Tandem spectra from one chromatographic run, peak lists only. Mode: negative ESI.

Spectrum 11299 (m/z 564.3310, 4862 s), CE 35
dominant (above 50% of base peak): 504.3209
minor (below 15%): 269.0808

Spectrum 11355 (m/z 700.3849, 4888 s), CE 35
dominant (above 50% of base peak): 654.3659
intermediate (15-50%): 653.4697
minor (below 15%): 397.4023

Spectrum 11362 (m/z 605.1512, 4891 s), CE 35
dominant (above 50% of base peak): 269.0978 / 563.2198
intermediate (15-50%): 473.2481 / 545.2147
minor (below 15%): 311.0801 / 443.1175

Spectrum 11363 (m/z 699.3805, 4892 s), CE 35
dominant (above 50% of base peak): 654.2219
intermediate (15-50%): 653.4387
minor (below 15%): 279.2418 / 398.1501 / 419.2039 / 610.7770 / 656.2445

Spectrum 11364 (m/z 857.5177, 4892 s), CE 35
dominant (above 50% of base peak): 279.2227 / 577.3461
intermediate (15-50%): 415.2694 / 595.3741
minor (below 15%): 240.9059 / 297.0575 / 315.3126 / 761.6034 / 810.9581

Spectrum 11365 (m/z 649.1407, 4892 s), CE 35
dominant (above 50% of base peak): 605.3182
minor (below 15%): 631.2785

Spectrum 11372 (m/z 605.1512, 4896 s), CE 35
dominant (above 50% of base peak): 269.0766 / 563.2149
intermediate (15-50%): 473.2158 / 545.1790
minor (below 15%): 311.1030 / 443.1061

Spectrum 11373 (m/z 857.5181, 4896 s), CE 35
dominant (above 50% of base peak): 279.2405 / 415.2397 / 577.4519
intermediate (15-50%): 595.3682
minor (below 15%): 241.0697 / 297.0209 / 579.4269 / 767.4310 / 793.0395 / 796.5890 / 839.3730

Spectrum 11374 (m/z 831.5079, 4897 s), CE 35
dominant (above 50% of base peak): 255.2862 / 553.4196 / 770.4438
intermediate (15-50%): 297.0169 / 391.2988 / 575.2966 / 771.5411
minor (below 15%): 241.0142 / 277.2894 / 279.3300 / 413.2818 / 552.7772 / 571.4190 / 750.5167

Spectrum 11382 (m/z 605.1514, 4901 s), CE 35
dominant (above 50% of base peak): 269.0326 / 563.1827
intermediate (15-50%): 473.2104 / 545.1879
minor (below 15%): 311.0261 / 443.2359

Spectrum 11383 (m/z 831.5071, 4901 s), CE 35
dominant (above 50% of base peak): 553.3322 / 770.4872
intermediate (15-50%): 241.0193 / 255.3001 / 391.3820 / 571.4244 / 575.3495 / 771.4935
minor (below 15%): 277.2921 / 279.9891 / 282.9062 / 296.9583 / 413.3052 / 593.4143

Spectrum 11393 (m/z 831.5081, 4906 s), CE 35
dominant (above 50% of base peak): 553.3040 / 770.4827 / 771.6129
intermediate (15-50%): 240.9724 / 255.2700 / 277.2253 / 391.4157 / 571.3784 / 575.3592
minor (below 15%): 279.1249 / 297.0297 / 413.3795 / 522.9898 / 785.0435

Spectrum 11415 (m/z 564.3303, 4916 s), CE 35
dominant (above 50% of base peak): 506.3580
intermediate (15-50%): 504.4993 / 505.5085

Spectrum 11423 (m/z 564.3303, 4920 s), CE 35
dominant (above 50% of base peak): 504.3578

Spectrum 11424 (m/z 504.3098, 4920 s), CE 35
dominant (above 50% of base peak): 279.2297

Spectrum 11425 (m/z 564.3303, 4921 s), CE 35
dominant (above 50% of base peak): 505.4824 / 506.3561
intermediate (15-50%): 504.4529

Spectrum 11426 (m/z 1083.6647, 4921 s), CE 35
dominant (above 50% of base peak): 441.2472
intermediate (15-50%): 564.0750 / 889.6309 / 982.7103 / 1011.8513 / 1023.3052

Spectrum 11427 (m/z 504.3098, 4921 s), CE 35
dominant (above 50% of base peak): 279.3036 / 280.2559
minor (below 15%): 224.0983

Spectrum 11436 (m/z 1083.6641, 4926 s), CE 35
dominant (above 50% of base peak): 823.2303
intermediate (15-50%): 475.2585 / 563.0034 / 564.2784 / 569.6406 / 752.0274 / 1065.5901
minor (below 15%): 605.3363 / 791.6900 / 909.6908 / 955.0658 / 957.6221 / 974.7935

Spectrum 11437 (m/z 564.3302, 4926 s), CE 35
dominant (above 50% of base peak): 505.3846 / 506.3364
intermediate (15-50%): 504.5330

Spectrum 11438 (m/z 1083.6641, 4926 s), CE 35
dominant (above 50% of base peak): 563.1140 / 954.5348 / 960.2870 / 961.0748
intermediate (15-50%): 563.9873 / 565.3822 / 613.1461 / 876.4850 / 1011.6259

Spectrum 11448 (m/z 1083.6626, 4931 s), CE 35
dominant (above 50% of base peak): 564.4025
intermediate (15-50%): 563.1681 / 736.5148
minor (below 15%): 504.1003 / 698.3533 / 750.1342 / 947.6416 / 1009.5837 / 1019.2269

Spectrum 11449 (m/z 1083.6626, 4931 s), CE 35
dominant (above 50% of base peak): 831.0491 / 900.4901
intermediate (15-50%): 564.0573 / 752.7974 / 801.7831 / 902.3672

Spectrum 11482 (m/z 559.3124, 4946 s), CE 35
dominant (above 50% of base peak): 277.3104 / 513.0081
minor (below 15%): 253.2089

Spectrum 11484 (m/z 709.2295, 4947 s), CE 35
dominant (above 50% of base peak): 279.2778 / 471.2484 / 515.0731
minor (below 15%): 447.3227

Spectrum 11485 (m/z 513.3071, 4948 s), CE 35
dominant (above 50% of base peak): 277.2709
minor (below 15%): 253.1677 / 495.3624

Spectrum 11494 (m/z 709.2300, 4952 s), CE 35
dominant (above 50% of base peak): 279.2582 / 471.2701 / 515.0574
minor (below 15%): 447.3558 / 690.5002 / 691.4670

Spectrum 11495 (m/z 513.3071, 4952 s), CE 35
dominant (above 50% of base peak): 277.2297
minor (below 15%): 253.1137 / 469.1891 / 495.4618

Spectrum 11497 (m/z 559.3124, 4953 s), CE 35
dominant (above 50% of base peak): 277.2876 / 514.0563
intermediate (15-50%): 513.1288
minor (below 15%): 253.2143 / 254.0581 / 541.3714

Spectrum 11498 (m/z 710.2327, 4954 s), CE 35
dominant (above 50% of base peak): 279.2215
intermediate (15-50%): 280.3204 / 447.3507 / 471.1991 / 472.3033 / 514.9964
minor (below 15%): 516.0669 / 691.4006

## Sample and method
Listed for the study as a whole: Petroselinum crispum, blank sample
Instrument: LTQ-FT (Thermo Fisher Scientific)
This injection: treatment: greenhouse grown, 34S labeled; cultivar: Paramount; tissue: shoot; organism: Petroselinum crispum
Dataset: LC-MS analysis of parsley
Repository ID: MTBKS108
